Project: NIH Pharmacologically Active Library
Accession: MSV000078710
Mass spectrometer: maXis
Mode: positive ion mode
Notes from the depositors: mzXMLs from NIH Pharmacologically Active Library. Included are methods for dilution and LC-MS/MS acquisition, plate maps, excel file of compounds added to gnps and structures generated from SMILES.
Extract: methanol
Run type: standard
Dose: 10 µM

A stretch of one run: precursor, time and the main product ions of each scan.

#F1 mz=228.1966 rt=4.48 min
(57.006 16)
(62.981 15)
(105.068 17)
(117.062 16)
(118.038 14)
(121.091 22)
(128.014 20)
(128.060 38)
(129.074 19)
(154.062 15)
(155.075 30)
(156.081 35)
(162.048 14)
(167.074 55)
(182.981 14)
(183.067 51)
(184.073 100)
(186.099 22)
(187.097 14)
(212.067 79)
(212.901 15)
(213.066 15)

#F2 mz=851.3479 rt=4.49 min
(194.037 21)
(209.076 19)
(245.047 22)
(407.157 18)
(407.190 42)
(429.157 23)
(430.156 25)
(431.181 24)
(432.149 19)
(437.878 19)
(444.890 23)
(445.162 100)
(446.163 53)
(447.155 48)
(556.059 18)
(557.411 21)
(565.064 20)
(596.684 20)
(672.781 22)
(677.088 18)
(770.497 21)
(796.767 18)

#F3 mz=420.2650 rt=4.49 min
(111.007 8)
(119.074 7)
(138.011 13)
(148.037 7)
(152.064 11)
(154.041 7)
(165.070 8)
(166.042 15)
(167.047 8)
(181.042 7)
(183.801 8)
(188.078 15)
(194.029 7)
(194.058 25)
(194.917 10)
(207.065 8)
(209.082 100)
(240.921 8)
(248.192 7)
(273.213 7)
(295.189 7)
(330.103 7)

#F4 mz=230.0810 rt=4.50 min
(80.995 17)
(107.894 15)
(116.053 15)
(116.963 16)
(123.026 17)
(126.047 18)
(128.057 31)
(129.068 33)
(139.053 15)
(140.063 15)
(154.065 56)
(155.074 51)
(156.080 83)
(158.092 18)
(164.990 16)
(167.074 47)
(173.045 17)
(183.066 91)
(184.073 73)
(185.077 25)
(187.098 16)
(212.071 100)

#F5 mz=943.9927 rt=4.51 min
(107.967 36)
(205.137 26)
(243.943 36)
(250.184 32)
(293.047 28)
(300.142 28)
(498.947 30)
(501.832 22)
(523.954 28)
(527.930 21)
(537.396 100)
(537.471 23)
(538.374 28)
(538.416 21)
(539.405 26)
(549.013 22)
(567.788 29)
(578.060 30)
(639.849 24)
(688.813 22)
(728.602 21)
(805.884 24)

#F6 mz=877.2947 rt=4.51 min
(107.967 26)
(167.078 32)
(194.055 33)
(273.049 29)
(289.149 25)
(327.969 25)
(352.087 33)
(360.888 38)
(405.163 45)
(407.175 31)
(460.145 27)
(469.105 100)
(470.108 45)
(470.997 29)
(471.104 39)
(471.150 27)
(472.109 83)
(473.089 29)
(618.724 46)
(620.324 33)
(642.464 32)
(759.976 25)

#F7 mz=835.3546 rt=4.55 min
(113.110 3)
(169.013 2)
(173.027 2)
(181.884 3)
(227.060 2)
(257.020 3)
(268.910 2)
(282.001 3)
(294.944 2)
(295.013 3)
(317.369 2)
(393.652 2)
(411.151 2)
(417.398 2)
(429.169 100)
(429.311 3)
(430.170 32)
(431.167 43)
(432.169 14)
(432.881 2)
(433.189 4)
(435.885 2)

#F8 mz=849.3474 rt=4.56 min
(107.965 23)
(167.083 44)
(209.001 20)
(209.079 53)
(210.084 23)
(211.079 22)
(252.879 17)
(348.893 17)
(378.076 23)
(406.206 19)
(407.189 100)
(408.196 63)
(409.184 64)
(410.174 19)
(410.981 17)
(436.849 23)
(444.155 17)
(445.155 19)
(447.130 17)
(502.117 25)
(544.001 18)
(643.094 17)

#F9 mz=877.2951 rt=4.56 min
(167.086 31)
(184.133 21)
(196.059 19)
(207.067 20)
(217.949 24)
(228.177 27)
(250.179 28)
(393.079 22)
(405.169 41)
(406.175 26)
(407.182 20)
(408.169 35)
(409.180 21)
(410.207 22)
(469.113 56)
(470.111 39)
(471.112 100)
(472.112 70)
(473.097 43)
(623.759 20)
(635.997 20)
(659.031 22)

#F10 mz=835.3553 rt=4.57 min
(193.826 4)
(209.076 3)
(222.860 3)
(249.215 3)
(250.174 4)
(251.183 4)
(266.956 4)
(355.129 4)
(362.921 3)
(372.877 3)
(387.872 4)
(401.242 3)
(428.396 3)
(429.169 100)
(430.171 22)
(430.825 4)
(431.166 40)
(432.171 10)
(439.916 4)
(458.779 3)
(470.099 4)
(609.347 3)

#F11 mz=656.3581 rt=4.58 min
(56.057 8)
(144.075 9)
(166.870 8)
(194.067 9)
(198.151 7)
(247.252 10)
(250.140 8)
(250.177 100)
(251.178 26)
(253.133 7)
(315.075 9)
(315.920 9)
(327.843 7)
(407.213 7)
(414.827 10)
(419.857 7)
(429.169 10)
(471.092 8)
(500.014 8)
(537.775 8)
(543.365 9)
(554.258 8)

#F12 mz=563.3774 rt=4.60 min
(170.972 7)
(221.059 5)
(273.173 6)
(284.154 6)
(298.929 7)
(312.212 5)
(327.980 5)
(339.088 7)
(359.244 5)
(362.947 5)
(395.403 7)
(399.748 10)
(403.838 8)
(439.461 6)
(443.023 6)
(446.478 7)
(473.284 6)
(475.369 5)
(494.270 5)
(503.745 6)
(516.616 6)
(563.373 100)

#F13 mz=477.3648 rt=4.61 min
(140.971 8)
(164.911 9)
(167.073 9)
(173.047 9)
(208.147 6)
(223.901 6)
(224.959 9)
(229.080 6)
(250.175 100)
(252.179 8)
(267.056 11)
(275.068 11)
(298.145 6)
(303.170 5)
(314.845 7)
(328.932 7)
(338.051 7)
(342.859 10)
(355.140 7)
(372.277 8)
(414.730 7)
(475.278 5)

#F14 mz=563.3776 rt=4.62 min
(151.968 4)
(229.167 3)
(248.995 2)
(250.170 3)
(306.980 2)
(341.129 3)
(348.305 2)
(353.087 3)
(354.855 3)
(363.994 3)
(368.714 3)
(370.065 2)
(383.084 4)
(399.920 3)
(410.077 2)
(411.711 3)
(473.432 3)
(519.312 3)
(545.673 3)
(555.983 2)
(561.368 2)
(563.374 100)

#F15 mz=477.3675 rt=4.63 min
(116.102 8)
(127.886 9)
(165.085 12)
(169.819 9)
(189.155 9)
(197.121 11)
(206.788 9)
(217.857 8)
(221.095 8)
(233.956 9)
(240.930 10)
(246.054 9)
(249.136 9)
(250.177 100)
(251.180 42)
(283.121 8)
(315.103 9)
(324.894 8)
(371.237 13)
(371.299 8)
(399.156 9)
(475.291 10)

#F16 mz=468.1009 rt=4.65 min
(76.879 24)
(95.072 24)
(114.040 41)
(137.074 24)
(150.854 24)
(160.039 82)
(178.003 100)
(179.005 47)
(180.001 46)
(204.958 30)
(233.016 30)
(259.022 25)
(261.028 25)
(262.033 26)
(274.999 28)
(279.833 27)
(302.993 24)
(304.989 26)
(317.071 28)
(321.009 34)
(323.000 37)
(394.051 27)

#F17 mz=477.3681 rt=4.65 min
(130.827 9)
(166.138 9)
(178.082 10)
(190.952 8)
(197.004 9)
(225.121 7)
(229.982 7)
(238.136 8)
(249.146 7)
(250.178 100)
(251.187 19)
(253.184 8)
(278.911 10)
(287.054 10)
(314.867 10)
(332.857 8)
(348.358 11)
(352.079 7)
(358.860 9)
(371.982 7)
(440.171 7)
(475.285 12)

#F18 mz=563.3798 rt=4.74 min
(156.948 12)
(215.119 19)
(238.007 19)
(246.948 24)
(251.934 16)
(314.178 20)
(316.986 17)
(324.876 18)
(324.995 17)
(328.939 26)
(337.108 17)
(418.769 24)
(427.934 17)
(436.799 25)
(468.740 10)
(472.025 15)
(488.429 20)
(493.541 18)
(537.299 21)
(555.171 16)
(561.357 30)
(563.382 100)

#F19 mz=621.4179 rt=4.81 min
(250.905 12)
(267.161 10)
(277.981 12)
(295.221 12)
(322.871 11)
(339.833 13)
(342.189 9)
(344.316 10)
(368.298 15)
(380.312 10)
(410.070 12)
(416.361 14)
(430.012 17)
(441.082 10)
(452.801 9)
(475.548 15)
(493.342 10)
(503.831 11)
(526.700 12)
(537.485 14)
(597.384 11)
(621.415 100)

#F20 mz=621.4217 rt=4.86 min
(117.088 2)
(133.088 1)
(243.949 2)
(260.106 2)
(275.901 2)
(289.182 2)
(311.956 2)
(327.047 2)
(368.436 2)
(371.794 2)
(391.912 1)
(407.921 2)
(424.475 2)
(429.307 2)
(435.058 2)
(446.811 2)
(453.767 2)
(455.320 2)
(494.515 2)
(598.825 2)
(609.952 2)
(621.417 100)

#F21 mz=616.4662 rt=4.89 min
(129.986 71)
(161.990 73)
(228.138 71)
(242.921 56)
(262.951 60)
(278.914 71)
(284.077 75)
(288.151 54)
(313.086 71)
(315.181 71)
(320.183 63)
(333.311 92)
(371.165 58)
(385.911 79)
(391.298 100)
(453.241 69)
(477.060 73)
(506.112 79)
(518.356 75)
(522.065 71)
(609.952 79)
(612.659 62)

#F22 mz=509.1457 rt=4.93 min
(94.861 17)
(108.081 17)
(133.056 16)
(143.073 17)
(152.060 21)
(165.971 18)
(166.070 19)
(166.960 24)
(167.084 100)
(168.081 25)
(177.048 17)
(177.109 19)
(202.096 18)
(216.951 17)
(265.174 17)
(322.007 30)
(329.894 20)
(357.982 22)
(363.392 20)
(371.372 17)
(435.042 17)
(509.149 42)

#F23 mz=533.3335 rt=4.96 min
(149.029 44)
(150.066 35)
(236.768 43)
(239.028 29)
(265.095 31)
(298.345 30)
(307.214 31)
(325.347 39)
(343.929 35)
(373.246 28)
(375.152 33)
(378.002 40)
(381.692 32)
(382.310 37)
(387.026 32)
(395.451 38)
(397.151 35)
(417.105 32)
(430.280 32)
(487.331 30)
(489.345 36)
(533.334 100)

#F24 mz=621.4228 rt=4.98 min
(171.097 29)
(195.106 22)
(215.058 21)
(271.154 24)
(282.897 22)
(295.197 24)
(302.897 18)
(351.075 15)
(351.131 20)
(356.909 22)
(364.967 24)
(389.878 19)
(429.158 26)
(475.335 21)
(484.014 15)
(523.220 24)
(555.627 33)
(578.447 18)
(581.356 13)
(595.872 27)
(619.392 100)
(619.486 21)

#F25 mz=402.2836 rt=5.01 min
(114.097 27)
(115.055 27)
(141.964 23)
(142.064 100)
(143.072 79)
(144.077 40)
(154.952 25)
(161.082 21)
(167.068 22)
(173.008 24)
(184.065 21)
(196.094 21)
(221.101 25)
(244.904 20)
(267.997 24)
(286.196 44)
(287.201 24)
(290.996 25)
(323.182 22)
(326.119 23)
(355.080 24)
(399.327 21)

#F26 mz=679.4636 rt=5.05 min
(135.003 12)
(152.059 11)
(203.070 9)
(272.953 9)
(285.067 7)
(304.978 9)
(315.114 8)
(315.159 9)
(326.147 7)
(363.197 9)
(412.237 8)
(437.211 9)
(440.772 8)
(441.182 10)
(543.796 10)
(544.089 9)
(559.249 12)
(629.153 10)
(632.057 7)
(676.434 9)
(677.429 10)
(679.455 100)

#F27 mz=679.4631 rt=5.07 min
(133.985 3)
(178.901 2)
(267.082 2)
(303.181 2)
(308.234 3)
(317.167 3)
(318.842 3)
(346.855 3)
(367.912 3)
(471.429 3)
(497.294 3)
(550.604 2)
(555.430 3)
(589.505 3)
(595.338 2)
(622.050 2)
(642.418 3)
(655.515 2)
(657.841 3)
(667.828 2)
(672.796 2)
(679.458 100)

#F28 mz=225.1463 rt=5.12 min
(101.949 100)
(104.954 37)
(113.959 43)
(118.073 45)
(119.085 53)
(119.962 49)
(120.953 64)
(128.062 62)
(136.911 64)
(140.953 45)
(151.038 36)
(152.052 41)
(157.090 47)
(168.931 35)
(170.086 49)
(174.983 47)
(183.100 23)
(184.087 37)
(202.017 41)
(209.131 38)
(211.061 51)
(223.107 18)

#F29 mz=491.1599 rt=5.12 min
(115.055 47)
(139.050 17)
(140.165 24)
(142.065 80)
(143.074 43)
(160.079 17)
(216.078 17)
(241.172 18)
(262.077 17)
(286.087 100)
(287.083 27)
(289.095 20)
(304.085 19)
(321.203 17)
(331.083 45)
(412.181 18)
(429.160 23)
(446.286 20)
(473.150 31)
(474.154 24)
(475.156 28)
(489.287 19)

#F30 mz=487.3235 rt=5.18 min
(119.050 14)
(129.995 14)
(209.013 15)
(220.936 15)
(278.944 17)
(302.153 13)
(307.913 23)
(308.150 17)
(316.175 18)
(323.884 14)
(342.174 13)
(352.004 14)
(373.162 12)
(386.908 14)
(394.154 13)
(403.790 13)
(426.088 13)
(429.854 14)
(445.259 14)
(445.286 20)
(461.773 13)
(487.318 100)

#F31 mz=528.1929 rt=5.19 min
(128.049 16)
(130.066 27)
(131.065 6)
(142.061 11)
(143.073 6)
(145.082 7)
(150.192 6)
(158.059 100)
(158.085 7)
(159.060 28)
(160.076 13)
(170.060 24)
(271.120 7)
(299.117 72)
(300.119 25)
(301.127 11)
(323.120 7)
(335.117 7)
(341.130 7)
(353.122 7)
(475.155 7)
(510.175 17)

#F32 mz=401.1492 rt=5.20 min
(92.053 24)
(115.053 23)
(118.941 20)
(123.966 21)
(142.062 22)
(143.072 89)
(144.074 37)
(170.057 34)
(171.105 26)
(197.949 23)
(198.056 100)
(199.063 22)
(212.078 24)
(226.044 20)
(230.985 23)
(233.085 31)
(244.050 21)
(259.087 21)
(283.158 21)
(302.187 21)
(336.980 23)
(368.111 26)

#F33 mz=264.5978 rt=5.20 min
(104.047 18)
(112.065 18)
(115.054 56)
(116.053 19)
(118.055 22)
(128.049 69)
(130.063 63)
(130.086 21)
(141.052 37)
(142.066 44)
(143.072 72)
(156.082 33)
(158.058 100)
(170.062 27)
(177.056 21)
(183.068 33)
(184.072 34)
(185.085 18)
(202.059 21)
(211.064 26)
(212.070 87)
(213.073 30)

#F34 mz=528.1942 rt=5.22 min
(63.079 11)
(119.087 15)
(128.050 39)
(130.066 25)
(142.069 10)
(143.070 12)
(146.056 13)
(157.095 13)
(158.060 100)
(159.063 18)
(170.060 21)
(241.251 11)
(271.121 13)
(272.129 10)
(299.116 36)
(300.110 16)
(363.114 14)
(378.122 11)
(437.186 36)
(445.881 11)
(455.205 11)
(510.174 17)

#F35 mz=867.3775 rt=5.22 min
(85.863 4)
(121.080 4)
(175.014 3)
(259.086 3)
(310.979 3)
(396.853 3)
(400.294 3)
(415.732 3)
(435.203 3)
(438.204 3)
(452.898 3)
(453.165 100)
(453.313 3)
(454.170 29)
(455.165 18)
(456.159 5)
(457.050 3)
(457.181 3)
(464.943 3)
(518.722 3)
(579.591 3)
(743.038 3)

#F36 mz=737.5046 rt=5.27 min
(115.049 6)
(213.057 8)
(243.939 8)
(256.109 8)
(331.870 6)
(375.013 10)
(404.943 5)
(412.912 8)
(429.744 5)
(433.399 10)
(437.219 7)
(447.282 6)
(448.933 5)
(498.821 6)
(505.807 7)
(535.806 6)
(540.085 7)
(558.760 6)
(560.823 7)
(583.926 6)
(610.099 6)
(737.506 100)

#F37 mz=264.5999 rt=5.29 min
(115.053 42)
(128.050 68)
(129.067 24)
(130.064 80)
(131.067 12)
(140.028 11)
(140.046 15)
(142.065 43)
(143.072 16)
(144.076 11)
(146.060 37)
(154.067 22)
(156.081 14)
(158.059 48)
(159.062 20)
(160.076 15)
(166.063 27)
(170.059 27)
(183.066 50)
(184.074 31)
(211.063 55)
(212.070 100)

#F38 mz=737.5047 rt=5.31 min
(123.044 4)
(195.103 5)
(277.103 4)
(294.043 4)
(297.147 4)
(303.105 4)
(423.844 5)
(437.208 4)
(487.336 4)
(494.998 5)
(506.757 5)
(516.147 5)
(538.542 4)
(571.561 5)
(598.572 4)
(632.099 5)
(656.184 4)
(712.085 5)
(730.597 5)
(733.672 4)
(735.290 4)
(737.503 100)

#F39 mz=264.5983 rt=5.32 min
(79.051 15)
(85.963 13)
(107.081 12)
(115.054 25)
(128.049 26)
(130.065 50)
(131.072 28)
(142.065 40)
(143.072 14)
(146.061 20)
(154.022 15)
(154.065 13)
(158.058 72)
(161.044 13)
(182.059 13)
(183.067 43)
(184.076 23)
(189.125 13)
(211.060 22)
(212.070 100)
(228.186 13)
(248.127 13)

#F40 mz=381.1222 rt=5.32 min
(54.022 29)
(115.055 26)
(128.050 31)
(132.114 22)
(142.061 100)
(142.845 38)
(143.073 69)
(159.077 26)
(160.983 21)
(199.091 30)
(203.014 22)
(223.172 23)
(224.059 26)
(237.832 21)
(248.088 21)
(299.223 22)
(308.116 33)
(335.094 23)
(336.123 25)
(337.028 28)
(363.113 24)
(364.104 22)

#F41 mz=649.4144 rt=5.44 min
(107.969 14)
(143.076 16)
(184.887 17)
(191.032 15)
(220.939 19)
(334.140 16)
(337.103 31)
(343.147 14)
(345.045 16)
(377.465 15)
(382.240 18)
(438.190 15)
(439.189 17)
(491.854 15)
(502.451 18)
(553.092 22)
(554.089 16)
(566.271 18)
(591.038 17)
(603.393 22)
(631.278 16)
(649.408 100)

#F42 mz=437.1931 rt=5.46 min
(168.075 70)
(201.982 74)
(209.079 65)
(213.148 59)
(220.930 80)
(234.142 74)
(252.174 91)
(252.965 59)
(270.152 78)
(275.091 61)
(286.023 96)
(303.136 93)
(316.231 76)
(316.897 74)
(332.850 69)
(345.751 74)
(352.026 65)
(352.363 100)
(381.272 85)
(388.280 74)
(415.038 59)
(434.340 74)

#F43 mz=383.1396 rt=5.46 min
(93.003 27)
(111.083 20)
(111.896 19)
(115.054 19)
(116.050 19)
(142.061 18)
(143.037 17)
(143.073 100)
(144.077 41)
(150.129 24)
(167.075 17)
(170.091 17)
(190.925 28)
(198.972 17)
(211.070 23)
(212.064 19)
(218.052 17)
(252.168 20)
(295.194 17)
(312.885 18)
(354.117 25)
(365.123 20)

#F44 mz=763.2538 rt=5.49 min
(117.860 6)
(234.827 4)
(236.168 6)
(286.050 6)
(340.310 5)
(347.226 5)
(351.362 4)
(352.101 4)
(372.143 4)
(392.227 5)
(393.119 100)
(393.885 6)
(394.123 25)
(395.130 11)
(410.098 4)
(411.127 4)
(428.099 5)
(438.190 4)
(501.279 4)
(523.015 4)
(663.146 4)
(666.944 5)

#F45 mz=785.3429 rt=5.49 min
(85.922 5)
(122.892 6)
(142.064 23)
(143.071 24)
(144.075 8)
(147.940 6)
(160.083 5)
(180.807 6)
(211.065 5)
(212.066 5)
(234.091 13)
(270.836 5)
(327.144 8)
(334.027 5)
(353.128 47)
(353.709 5)
(354.127 9)
(371.137 100)
(372.137 34)
(373.146 9)
(384.875 6)
(695.971 6)

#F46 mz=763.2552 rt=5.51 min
(109.132 17)
(155.044 18)
(176.064 19)
(251.056 17)
(262.077 27)
(290.103 32)
(371.138 19)
(372.977 22)
(388.805 21)
(393.117 100)
(395.123 16)
(415.103 18)
(419.185 19)
(438.198 18)
(442.056 22)
(443.661 23)
(501.270 18)
(505.091 28)
(548.006 20)
(548.145 23)
(703.268 17)
(752.192 18)

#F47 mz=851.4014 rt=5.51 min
(204.952 30)
(274.049 30)
(292.076 27)
(304.131 23)
(323.157 25)
(333.929 25)
(352.284 25)
(357.172 23)
(368.176 26)
(370.724 25)
(407.085 23)
(435.228 26)
(437.193 98)
(438.188 100)
(503.143 31)
(515.550 28)
(522.810 26)
(533.018 23)
(566.688 23)
(589.630 27)
(694.046 25)
(807.995 29)

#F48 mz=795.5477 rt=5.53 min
(122.010 14)
(128.048 12)
(191.957 9)
(259.073 10)
(353.162 12)
(411.288 13)
(423.130 9)
(424.064 11)
(425.130 15)
(437.157 12)
(441.069 9)
(447.298 10)
(482.089 9)
(515.106 12)
(525.284 10)
(566.517 10)
(589.185 11)
(592.989 9)
(683.998 10)
(753.131 10)
(786.629 10)
(795.549 100)

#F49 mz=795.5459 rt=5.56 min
(165.925 28)
(166.980 25)
(170.096 29)
(264.079 23)
(325.153 22)
(337.218 36)
(359.218 21)
(379.106 29)
(389.186 29)
(403.195 24)
(434.166 26)
(477.347 21)
(478.317 26)
(483.227 24)
(492.145 24)
(561.889 21)
(611.969 22)
(637.599 24)
(641.430 22)
(655.612 21)
(723.635 24)
(795.540 100)

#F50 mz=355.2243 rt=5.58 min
(105.071 28)
(107.077 27)
(109.062 100)
(109.086 25)
(117.077 23)
(133.058 26)
(137.099 29)
(157.100 26)
(164.091 23)
(173.139 24)
(176.114 28)
(206.122 24)
(207.057 32)
(211.133 23)
(223.146 23)
(224.843 30)
(239.172 25)
(251.176 27)
(253.183 31)
(266.137 24)
(297.223 26)
(315.228 46)

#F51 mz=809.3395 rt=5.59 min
(315.225 12)
(337.217 16)
(343.211 10)
(355.228 9)
(491.820 9)
(495.106 100)
(496.110 31)
(499.785 8)
(500.322 15)
(500.825 22)
(508.288 9)
(508.316 11)
(508.818 13)
(509.326 32)
(509.829 70)
(510.335 14)
(648.439 20)
(648.922 23)
(649.417 19)
(649.934 11)
(657.415 9)
(659.951 8)

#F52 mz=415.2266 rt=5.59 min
(101.001 25)
(105.068 41)
(107.083 23)
(119.086 71)
(133.064 100)
(143.080 24)
(151.042 24)
(151.067 58)
(158.089 23)
(175.019 38)
(199.149 20)
(207.063 23)
(225.084 22)
(227.048 24)
(238.019 24)
(277.178 30)
(315.273 22)
(335.280 24)
(348.187 21)
(382.734 25)
(382.777 21)
(387.241 24)

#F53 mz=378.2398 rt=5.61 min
(96.088 38)
(123.079 36)
(123.112 46)
(146.057 46)
(147.115 32)
(203.112 40)
(227.114 40)
(240.167 30)
(243.156 27)
(249.032 33)
(271.203 32)
(278.017 46)
(304.343 57)
(313.194 42)
(322.177 28)
(322.709 32)
(335.899 30)
(337.133 34)
(337.210 100)
(341.234 26)
(344.198 29)
(355.230 35)

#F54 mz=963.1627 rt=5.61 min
(133.065 27)
(150.986 23)
(305.114 32)
(314.171 21)
(326.885 25)
(337.210 100)
(353.114 27)
(355.222 46)
(356.225 22)
(383.026 27)
(384.664 22)
(422.880 27)
(443.019 27)
(476.746 24)
(529.077 21)
(618.401 25)
(624.265 21)
(638.001 20)
(663.145 22)
(752.202 24)
(761.489 21)
(806.888 21)

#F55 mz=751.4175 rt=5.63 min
(124.082 16)
(132.061 12)
(163.035 11)
(250.990 17)
(251.183 13)
(256.970 15)
(265.115 11)
(282.991 13)
(296.101 18)
(435.187 11)
(437.196 100)
(438.204 25)
(439.186 13)
(465.184 11)
(473.281 15)
(483.148 12)
(498.724 12)
(509.148 15)
(517.201 13)
(552.034 11)
(656.367 17)
(657.295 14)

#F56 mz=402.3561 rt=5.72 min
(116.965 16)
(130.031 24)
(133.980 19)
(163.114 18)
(202.897 16)
(202.937 15)
(210.090 16)
(211.008 28)
(226.892 16)
(241.128 14)
(255.059 21)
(273.213 18)
(283.261 100)
(284.266 16)
(290.833 18)
(294.179 17)
(311.190 19)
(324.988 26)
(326.123 23)
(333.126 17)
(335.145 18)
(356.236 23)

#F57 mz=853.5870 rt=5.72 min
(107.969 17)
(221.972 24)
(328.315 18)
(360.109 20)
(405.323 26)
(427.300 16)
(428.812 17)
(429.818 22)
(502.750 20)
(524.086 23)
(536.797 16)
(537.401 24)
(593.721 18)
(606.065 19)
(619.530 17)
(620.125 19)
(647.772 17)
(649.708 18)
(722.286 17)
(797.480 28)
(808.988 18)
(853.581 100)

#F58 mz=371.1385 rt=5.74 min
(107.088 26)
(107.139 14)
(113.861 15)
(116.047 16)
(126.045 14)
(140.046 22)
(142.062 39)
(143.072 100)
(157.100 16)
(160.076 15)
(167.078 15)
(181.077 15)
(183.064 22)
(211.058 22)
(229.077 15)
(254.954 14)
(289.900 17)
(306.367 15)
(308.238 15)
(311.115 14)
(325.131 23)
(353.127 21)

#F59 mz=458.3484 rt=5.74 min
(102.054 18)
(117.054 15)
(131.086 15)
(156.096 18)
(158.114 16)
(174.069 22)
(174.094 20)
(181.077 15)
(192.010 16)
(230.139 42)
(256.112 16)
(286.009 17)
(286.196 48)
(287.214 17)
(303.854 21)
(323.232 18)
(342.260 100)
(343.263 23)
(357.997 17)
(381.210 18)
(445.789 17)
(456.748 15)

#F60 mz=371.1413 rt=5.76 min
(115.052 32)
(119.085 10)
(133.079 10)
(138.893 10)
(140.049 21)
(142.064 28)
(143.073 100)
(144.078 12)
(163.977 12)
(183.068 18)
(184.077 10)
(184.116 10)
(207.106 10)
(211.069 16)
(226.054 11)
(229.070 10)
(263.077 11)
(265.884 12)
(323.164 11)
(327.887 12)
(332.367 11)
(353.128 12)

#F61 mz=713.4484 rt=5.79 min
(107.969 9)
(155.076 8)
(244.123 7)
(259.115 8)
(303.142 13)
(371.146 9)
(388.853 9)
(427.482 11)
(442.199 13)
(463.251 8)
(479.254 8)
(491.161 10)
(492.803 9)
(494.683 8)
(524.783 7)
(541.822 8)
(602.318 8)
(602.474 10)
(641.355 8)
(668.065 8)
(711.086 8)
(713.443 100)

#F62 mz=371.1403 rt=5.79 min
(53.063 28)
(83.101 26)
(101.948 29)
(115.056 45)
(116.057 26)
(117.086 27)
(121.993 31)
(142.064 48)
(143.072 100)
(144.072 26)
(160.075 55)
(180.077 41)
(183.063 35)
(191.054 34)
(210.131 36)
(213.075 26)
(215.047 31)
(218.090 29)
(224.098 26)
(273.891 31)
(278.240 27)
(354.144 27)

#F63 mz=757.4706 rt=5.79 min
(234.190 28)
(259.105 32)
(282.911 19)
(339.796 19)
(370.740 23)
(372.243 20)
(376.225 22)
(379.195 24)
(380.887 27)
(384.786 19)
(408.793 22)
(437.083 27)
(453.911 21)
(461.807 19)
(479.245 28)
(549.703 22)
(553.996 21)
(557.694 22)
(572.170 19)
(578.151 25)
(582.879 21)
(757.475 100)
